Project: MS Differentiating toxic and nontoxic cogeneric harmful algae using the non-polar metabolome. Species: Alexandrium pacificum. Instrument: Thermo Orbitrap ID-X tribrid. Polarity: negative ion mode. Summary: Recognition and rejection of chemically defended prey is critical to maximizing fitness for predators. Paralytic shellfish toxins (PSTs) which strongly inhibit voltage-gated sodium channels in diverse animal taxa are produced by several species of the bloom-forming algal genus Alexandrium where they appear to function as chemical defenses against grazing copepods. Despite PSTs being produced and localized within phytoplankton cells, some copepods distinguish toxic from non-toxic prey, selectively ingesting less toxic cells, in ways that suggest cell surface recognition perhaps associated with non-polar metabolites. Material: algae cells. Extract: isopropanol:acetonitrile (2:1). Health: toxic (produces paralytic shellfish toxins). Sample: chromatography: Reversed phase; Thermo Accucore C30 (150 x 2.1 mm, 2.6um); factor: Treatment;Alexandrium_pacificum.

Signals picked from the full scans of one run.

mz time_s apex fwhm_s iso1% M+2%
609.473 205 2.0e5 4 - -
623.435 205 1.9e5 8 38 -
791.543 205 1.7e5 4 63 -
291.008 205 1.3e5 25 - -
1047.893 205 1.0e5 3 - -
871.519 205 1.0e5 3 - -
1010.854 205 5.4e5 3 65 20
689.463 205 4.4e5 4 47 10
683.419 205 3.3e5 4 48 -
842.579 205 2.1e5 7 - -
509.495 205 1.7e5 6 45 -
654.486 205 1.3e5 4 - -
521.422 205 1.3e5 4 - -
693.604 205 1.2e5 13 - -
156.981 205 1.0e5 3 - -
254.987 205 9.7e4 6 - -
1283.701 206 6.1e5 4 82 29
664.516 206 4.5e5 4 46 -
595.530 206 4.1e5 5 35 -
467.411 206 2.8e5 6 34 -
725.500 206 2.6e5 11 49 -
621.546 206 2.6e5 7 45 -
533.389 206 1.7e5 3 - -
635.489 206 1.4e5 3 42 -
308.998 206 1.4e5 16 - -
454.399 206 1.2e5 6 - -
172.830 206 1.2e5 4 - -
577.483 206 1.2e5 5 - -
358.994 206 1.0e5 28 - -
822.537 206 1.0e5 4 - -
602.446 206 6.6e5 3 34 -
565.520 206 5.1e5 6 - -
627.484 206 4.6e5 3 27 -
680.430 206 3.6e5 3 47 33
818.579 206 3.1e5 4 70 27
933.502 206 2.7e5 3 - -
813.516 206 2.3e5 5 59 -
437.400 206 2.2e5 4 - -
677.500 206 2.0e5 4 - -
173.436 206 2.0e5 12 - -
672.488 206 2.0e5 3 - -
792.527 206 1.9e5 4 49 -
583.413 206 1.9e5 4 37 -
593.478 206 1.7e5 4 - -
609.546 206 1.7e5 4 63 -
769.562 206 1.5e5 3 40 -
345.104 206 1.5e5 9 - -
1011.603 206 1.4e5 8 65 -
168.836 206 1.3e5 4 - -
634.424 206 1.3e5 3 35 -
355.019 206 1.2e5 9 - -
835.509 206 9.8e4 9 109 -
743.487 207 4.7e5 4 - -
579.535 207 4.0e5 3 48 -
697.449 207 3.0e5 3 49 -
197.808 207 1.9e5 2 - -
170.833 207 1.4e5 4 - -
1079.287 207 1.3e5 3 - -
195.811 207 1.2e5 2 - -
1015.529 208 4.5e5 4 82 23
577.520 208 4.5e5 5 38 -
869.542 208 3.4e5 3 62 -
493.427 208 3.3e5 4 40 -
1064.536 208 1.6e5 6 80 -
653.442 208 1.6e5 3 - -
696.453 208 1.2e5 4 - -
499.380 208 1.1e5 5 - -
1632.005 208 4.1e5 3 72 59
686.500 208 2.2e5 3 36 -
628.461 209 4.5e5 7 43 -
640.461 209 4.0e5 6 31 -
1145.682 209 3.2e5 4 96 23
721.449 209 2.2e5 5 54 -
1618.054 209 2.1e5 3 89 67
1553.956 209 2.0e5 4 106 59
865.408 209 1.5e5 4 48 45
1614.027 209 1.3e5 3 90 -
677.442 209 3.3e5 4 48 -
1600.045 209 2.3e5 4 83 81
869.557 209 2.0e5 5 - -
805.503 209 1.5e5 4 54 -
682.526 209 1.3e5 5 - -
863.451 209 1.0e5 4 - -
769.484 210 6.2e5 4 21 32
868.547 210 1.3e5 5 - -
759.491 210 1.2e5 4 - -
730.475 210 4.3e5 4 49 -
673.468 210 1.8e5 6 57 -
771.546 210 1.2e5 4 - -
1632.071 211 2.0e5 3 73 -
705.471 211 6.6e5 4 47 9
1366.976 211 4.1e5 3 106 62
1386.980 211 2.8e5 3 54 -
999.498 211 1.6e5 3 66 -
1557.990 211 1.5e5 3 58 69
774.516 211 1.3e5 4 46 -
809.509 211 1.1e5 5 67 -
1596.094 211 1.1e5 2 - -
1513.997 211 1.1e5 2 - -
813.480 212 6.4e5 3 44 -
656.466 212 5.6e5 2 - -
1003.564 212 3.6e5 2 - -
877.580 212 3.5e5 4 45 -
849.585 212 2.8e5 5 56 -
231.932 212 1.5e5 12 - -
957.580 213 6.5e5 4 53 16
795.510 213 1.7e5 5 - -
1551.065 213 1.1e5 3 - -
734.483 213 3.3e5 3 47 -
1625.101 213 2.1e5 3 103 63
620.489 214 2.7e5 8 29 -
794.542 214 2.1e5 4 54 -
639.438 214 1.6e5 3 - -
1495.060 214 1.0e5 3 95 -
869.542 214 3.4e5 5 59 22
1634.192 215 3.3e5 4 136 69
972.604 215 2.9e5 4 60 19
654.477 215 2.1e5 11 - -
842.561 215 2.0e5 4 51 -
1504.150 215 1.5e5 3 85 39
951.235 215 4.5e5 4 75 48
1764.234 215 1.8e5 4 147 91
984.599 215 1.7e5 4 44 -
894.587 215 1.6e5 5 61 30
766.524 215 1.4e5 5 37 -
653.442 216 2.5e5 4 52 -
1725.198 216 1.9e5 3 104 46
1595.156 216 1.7e5 3 76 59
522.498 216 1.5e5 7 - -
291.008 216 1.1e5 12 - -
699.484 216 1.0e5 5 - -
633.429 217 5.7e5 6 50 10
670.498 217 1.1e5 8 - -
696.453 217 1.0e5 4 - -
837.499 218 2.0e5 4 52 -
794.498 218 2.2e5 4 - -
789.529 218 1.8e5 5 53 -
659.445 218 1.7e5 5 50 47
523.511 218 1.5e5 4 37 -
173.436 218 1.3e5 11 - -
727.515 219 5.6e5 11 50 14
697.449 219 4.4e5 4 45 -
804.584 219 3.5e5 4 50 -
669.495 219 2.7e5 6 - -
696.542 219 2.5e5 4 40 -
635.426 219 2.2e5 6 49 -
439.416 219 2.0e5 5 - -
660.461 219 2.0e5 4 31 -
551.469 219 1.9e5 8 38 -
792.540 219 1.6e5 4 - -
751.573 219 1.4e5 4 33 -
1732.167 219 1.4e5 4 77 49
759.483 219 1.1e5 4 - -
933.567 219 4.4e5 6 52 13
662.500 219 2.0e5 5 63 -
864.546 219 2.0e5 5 - -
999.498 219 1.7e5 4 58 -
1617.140 219 1.5e5 3 70 -
425.400 219 1.4e5 12 - -
725.500 219 1.4e5 7 56 -
870.561 219 1.3e5 17 - -
433.263 219 1.3e5 4 - -
677.572 219 1.1e5 10 - -
551.506 220 5.8e5 5 37 -
679.458 220 5.1e5 4 40 -
722.469 220 4.6e5 3 - -
732.482 220 3.5e5 6 47 -
917.546 220 3.5e5 4 59 -
595.530 220 2.5e5 8 61 -
591.535 220 1.6e5 6 50 -
997.519 220 1.5e5 4 63 -
745.517 220 1.4e5 17 - -
735.615 220 1.2e5 9 - -
665.572 220 9.9e4 10 - -
580.539 220 9.7e4 10 - -
537.490 220 5.9e5 8 40 -
635.562 220 5.4e5 10 50 -
867.530 220 5.1e5 4 56 -
299.099 220 3.7e5 10 - -
647.453 220 3.3e5 6 56 -
849.585 220 3.0e5 6 64 -
1017.577 220 2.8e5 4 68 24
712.516 220 2.6e5 4 - -
719.510 220 2.5e5 6 52 -
919.558 220 2.2e5 4 52 -
345.104 220 2.1e5 9 - -
786.530 220 2.0e5 3 36 -
713.519 220 1.9e5 3 - -
653.500 220 1.9e5 8 - -
861.546 220 1.8e5 5 68 -
231.932 220 1.6e5 6 - -
735.465 220 1.5e5 4 57 -
607.530 220 1.5e5 11 - -
521.459 220 1.5e5 10 - -
618.474 220 1.4e5 2 - -
815.531 220 1.3e5 4 - -
691.458 220 1.1e5 4 - -
801.516 220 1.1e5 3 - -
621.521 221 3.0e5 7 - -
293.176 221 2.6e5 9 - -
